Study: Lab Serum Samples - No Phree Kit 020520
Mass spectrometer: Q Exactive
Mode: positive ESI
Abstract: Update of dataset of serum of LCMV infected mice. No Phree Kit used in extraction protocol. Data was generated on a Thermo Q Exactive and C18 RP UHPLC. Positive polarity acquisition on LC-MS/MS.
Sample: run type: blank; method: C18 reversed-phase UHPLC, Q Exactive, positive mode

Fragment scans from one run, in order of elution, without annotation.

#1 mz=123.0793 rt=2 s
54.0347 1
56.0503 2
68.0502 1
80.0501 1
81.0454 4
82.0532 100
83.0564 2
83.0610 6
95.0609 3
97.0765 3
107.0608 3
123.0796 3

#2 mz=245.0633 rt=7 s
57.9455 5
70.0659 6
120.0809 11
202.1083 8
215.0535 19
221.8461 6
235.9841 6
245.0633 100

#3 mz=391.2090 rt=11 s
57.0707 8
66.9820 6
71.0862 18
149.0235 66
317.9489 7
391.2090 100

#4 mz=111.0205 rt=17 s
57.9356 1
69.0454 3
70.0658 6
77.9992 2
78.9994 2
87.0045 15
88.0048 100
89.0024 26
96.0095 1
97.0100 47
98.0076 13
100.0120 1
106.0153 2

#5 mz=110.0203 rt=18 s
68.0503 3
69.0454 3
70.0658 2
72.9377 2
74.9982 1
77.9994 8
86.0069 3
87.0046 100
88.0048 14
90.9482 2
93.0451 1
94.0293 4
96.0098 11
97.0100 9

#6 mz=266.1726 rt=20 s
62.9825 31
64.0858 2
69.0703 2
88.9782 3
123.0420 3
178.0864 4
179.1042 6
194.9643 3
198.9949 13
209.0789 13
225.1106 3
226.0432 3
227.0390 4
266.1722 100

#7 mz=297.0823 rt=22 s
73.0475 16
88.9787 5
91.0581 23
95.9248 3
125.0206 5
161.0186 25
184.9795 14
225.0429 13
237.1120 4
265.0178 6
266.9997 28
268.0013 4
279.2300 5
281.0508 29
282.0509 4
283.0307 100
283.0600 8
284.0311 19

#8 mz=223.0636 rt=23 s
91.0579 8
207.0318 8
223.0641 100

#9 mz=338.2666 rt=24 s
57.0706 7
69.0705 7
71.0865 3
81.0702 5
83.0860 8
93.0701 4
95.0859 8
97.1016 8
100.0764 3
109.1017 3
111.0805 3
121.1012 4
151.1133 3
209.0786 5
286.9566 3
303.3044 3
321.3166 4
338.2667 100

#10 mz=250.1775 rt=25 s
62.9825 5
159.9716 6
191.0688 9
193.0841 32
196.1856 6
231.9042 7
250.1777 100

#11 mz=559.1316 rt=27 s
80.9825 13
128.9025 13
161.8086 12
191.9764 14
559.1289 100

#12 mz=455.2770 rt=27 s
90.9771 5
97.9941 4
171.0059 6
188.0980 5
207.8003 5
315.1567 19
413.2653 10
455.2772 100

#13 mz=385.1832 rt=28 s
52.0031 32
121.0623 46
123.0422 74
197.0791 54
230.9294 39
262.2036 56
287.1259 51
385.1853 100

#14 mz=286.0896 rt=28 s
56.9471 5
76.9520 6
84.9397 7
87.0210 6
98.9634 8
150.9979 19
242.1011 9
269.9893 7
286.0899 100

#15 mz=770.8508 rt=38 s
60.0505 4
89.9664 5
90.9770 38
114.8590 5
158.9642 53
214.9851 6
226.9516 100
229.0023 22
362.9252 12
430.9148 9

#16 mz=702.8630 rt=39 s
90.9771 41
150.8707 4
158.9642 44
170.1772 4
172.0392 4
192.7719 4
226.9518 100
328.7345 4
362.9256 15
366.1706 4

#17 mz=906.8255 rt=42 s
90.9772 36
158.9642 50
226.9516 100
227.9550 2
294.9385 4
362.8829 1
362.9260 14
430.9138 11
498.9006 1

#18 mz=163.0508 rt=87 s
55.9352 6
79.0217 4
80.9456 17
84.9604 30
94.0293 27
102.9706 5
105.9352 4
107.0862 4
116.9663 30
119.9754 6
123.9462 4
135.0557 6
136.0505 4
139.9823 100
140.0298 36
140.9726 4
140.9826 12
163.0503 94

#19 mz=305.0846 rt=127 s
63.9590 5
84.9602 8
90.9771 28
103.0396 16
119.1438 6
185.0425 9
209.1766 7
215.0521 16
244.0807 6
245.0630 30
275.0735 25
300.7532 6
305.0840 100

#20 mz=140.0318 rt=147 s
56.9431 2
56.9656 5
57.9356 13
70.0659 5
72.9380 5
74.0971 32
84.0449 3
94.0407 2
98.9616 7
111.9688 4
112.0396 3
113.0713 4
113.9640 10
114.0896 3
116.9723 100
118.9676 3
131.9742 5
140.0339 8

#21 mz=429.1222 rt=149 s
80.9488 15
245.8304 6
371.1630 100
372.1666 10
429.1194 6

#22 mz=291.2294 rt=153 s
103.0386 5
291.2294 100

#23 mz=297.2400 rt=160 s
57.0705 4
84.0672 3
97.1020 7
104.1238 4
123.0415 5
181.0840 5
256.0031 5
279.2282 6
283.0309 6
297.2405 100

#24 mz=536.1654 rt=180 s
73.0474 9
91.0579 22
149.0449 16
167.0554 40
221.0845 2
223.0640 5
225.0422 4
239.0951 9
281.0506 12
283.0308 6
299.0616 100
300.0622 14
344.9767 14
345.9758 3
359.0280 10
415.0372 10
416.0369 3
503.1069 3

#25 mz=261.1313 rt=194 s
112.0212 5
120.0810 6
261.1312 100

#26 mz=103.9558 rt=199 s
51.0821 2
53.0029 2
53.9983 4
55.0186 4
59.0611 5
62.9298 100
63.0111 15
64.0189 9
69.9391 2
77.0267 3
81.0215 5

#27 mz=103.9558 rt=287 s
53.0030 4
53.9982 7
55.0187 5
59.0612 10
62.9298 100
62.9825 2
63.0112 25
64.0190 17
77.0266 9
81.0216 10
86.0974 3

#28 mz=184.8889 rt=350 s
52.0161 4
54.0303 3
69.0706 11
87.9150 4
117.9802 5
125.1327 7
142.1592 12
156.9749 10
157.9732 7
178.9568 7
184.8891 100

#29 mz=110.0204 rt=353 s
68.0502 3
69.0454 2
72.9378 3
77.9994 9
86.0070 3
87.0046 100
88.0047 9
90.9482 2
94.0293 3
96.0098 11
97.0100 6

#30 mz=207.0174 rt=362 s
74.9379 1
84.9462 1
102.9567 1
113.9639 1
115.9643 100
116.9726 5
133.9747 36
138.9800 2
142.9749 2
156.9906 5
165.9909 10
184.0015 16
